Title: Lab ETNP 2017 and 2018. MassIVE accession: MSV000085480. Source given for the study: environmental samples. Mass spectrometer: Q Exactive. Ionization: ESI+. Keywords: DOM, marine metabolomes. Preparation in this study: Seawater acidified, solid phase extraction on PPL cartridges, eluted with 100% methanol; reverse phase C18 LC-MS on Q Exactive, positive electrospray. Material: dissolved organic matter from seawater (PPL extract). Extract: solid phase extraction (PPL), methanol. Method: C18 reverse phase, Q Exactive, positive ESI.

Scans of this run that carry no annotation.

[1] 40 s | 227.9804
| peak_mz | RelativeIntensity |
| :-: | :-: |
| 82.9450 | 225 |
| 104.9007 | 1304 |
| 145.9271 | 426 |
| 163.9378 | 5732 |
| 181.9484 | 10000 |
| 186.9538 | 896 |
| 204.9644 | 1553 |

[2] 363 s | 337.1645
| peak_mz | RelativeIntensity |
| :-: | :-: |
| 107.0856 | 2042 |
| 119.0857 | 1847 |
| 121.1014 | 1959 |
| 133.1013 | 1642 |
| 145.1012 | 2115 |
| 147.1168 | 1711 |
| 149.0961 | 1991 |
| 157.1013 | 2206 |
| 159.1173 | 1714 |
| 161.0963 | 1671 |
| 163.0757 | 1608 |
| 171.1170 | 2245 |
| 175.1119 | 1565 |
| 185.1326 | 2773 |
| 187.1118 | 1586 |
| 189.0911 | 2120 |
| 191.1071 | 1650 |
| 199.1124 | 1868 |
| 203.1432 | 1814 |
| 213.1277 | 1813 |
| 217.1212 | 2196 |
| 227.1429 | 2308 |
| 231.1382 | 2568 |
| 245.1530 | 2559 |
| 255.1375 | 3086 |
| 259.1332 | 2480 |
| 273.1488 | 7197 |
| 277.1433 | 1951 |
| 283.1330 | 1709 |
| 291.1596 | 4329 |
| 301.1436 | 5210 |
| 301.1795 | 2141 |
| 319.1543 | 10000 |
| 319.1894 | 2462 |
| 320.1540 | 2534 |
| 337.1603 | 7134 |

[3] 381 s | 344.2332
| peak_mz | RelativeIntensity |
| :-: | :-: |
| 79.0544 | 6863 |
| 81.0700 | 5473 |
| 91.0543 | 8619 |
| 93.0699 | 8487 |
| 95.0855 | 6019 |
| 105.0699 | 6854 |
| 107.0856 | 4663 |
| 109.1012 | 3502 |
| 117.0698 | 7660 |
| 119.0857 | 6760 |
| 121.1012 | 4778 |
| 129.0699 | 4544 |
| 131.0856 | 6795 |
| 133.1008 | 5584 |
| 141.0699 | 3374 |
| 143.0856 | 6317 |
| 145.1013 | 6245 |
| 157.1011 | 5460 |
| 159.1171 | 7997 |
| 171.1167 | 4548 |
| 173.1324 | 3544 |
| 183.1167 | 4258 |
| 185.1324 | 4902 |
| 239.1791 | 6262 |
| 257.1541 | 3681 |
| 263.1627 | 3638 |
| 281.1380 | 3922 |
| 285.1476 | 3506 |
| 291.1221 | 2879 |
| 291.1574 | 5077 |
| 303.1219 | 5558 |
| 303.1582 | 10000 |
| 309.1359 | 4484 |
| 309.1682 | 4957 |
| 326.1410 | 5567 |
| 326.1759 | 3681 |

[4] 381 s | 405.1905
| peak_mz | RelativeIntensity |
| :-: | :-: |
| 119.0854 | 1250 |
| 123.0803 | 1188 |
| 135.0806 | 1043 |
| 149.0960 | 1250 |
| 157.1008 | 1298 |
| 159.0804 | 1305 |
| 161.0965 | 1113 |
| 171.1171 | 1049 |
| 173.0965 | 1257 |
| 173.1331 | 1065 |
| 185.0960 | 996 |
| 185.1327 | 1309 |
| 197.1331 | 1212 |
| 199.1109 | 1121 |
| 225.1268 | 1032 |
| 243.1383 | 1345 |
| 257.1171 | 1031 |
| 267.1380 | 1541 |
| 295.1695 | 2272 |
| 299.1296 | 985 |
| 299.1650 | 1713 |
| 313.1436 | 1322 |
| 323.1639 | 2010 |
| 323.1997 | 1191 |
| 327.1598 | 1362 |
| 341.1371 | 1445 |
| 341.1750 | 3660 |
| 351.1590 | 2103 |
| 359.1863 | 3267 |
| 364.1803 | 1169 |
| 369.1702 | 2465 |
| 369.2101 | 1023 |
| 387.1417 | 1334 |
| 387.1809 | 5093 |
| 388.1826 | 976 |
| 405.1948 | 10000 |

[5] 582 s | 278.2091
| peak_mz | RelativeIntensity |
| :-: | :-: |
| 81.0699 | 356 |
| 102.0713 | 293 |
| 106.8997 | 242 |
| 109.1009 | 276 |
| 121.9520 | 327 |
| 121.9615 | 260 |
| 163.0383 | 397 |
| 247.8570 | 293 |
| 278.2089 | 10000 |

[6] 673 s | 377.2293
| peak_mz | RelativeIntensity |
| :-: | :-: |
| 100.0757 | 1350 |
| 118.0863 | 225 |
| 156.1384 | 10000 |

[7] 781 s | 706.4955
| peak_mz | RelativeIntensity |
| :-: | :-: |
| 327.0768 | 1469 |
| 383.1405 | 3071 |
| 439.2033 | 6362 |
| 470.6556 | 207 |
| 495.2661 | 10000 |
| 551.3286 | 5444 |
| 607.3912 | 5488 |
| 663.4539 | 3162 |

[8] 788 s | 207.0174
| peak_mz | RelativeIntensity |
| :-: | :-: |
| 115.9641 | 10000 |
| 116.9719 | 762 |
| 124.0872 | 247 |
| 124.9773 | 430 |
| 133.9746 | 4746 |
| 138.9798 | 232 |
| 142.9883 | 319 |
| 148.0865 | 381 |
| 149.0711 | 226 |
| 156.9908 | 2046 |
| 165.1137 | 603 |
| 165.9911 | 735 |
| 166.0976 | 287 |
| 184.0016 | 1357 |
| 190.0979 | 468 |
| 207.0174 | 448 |
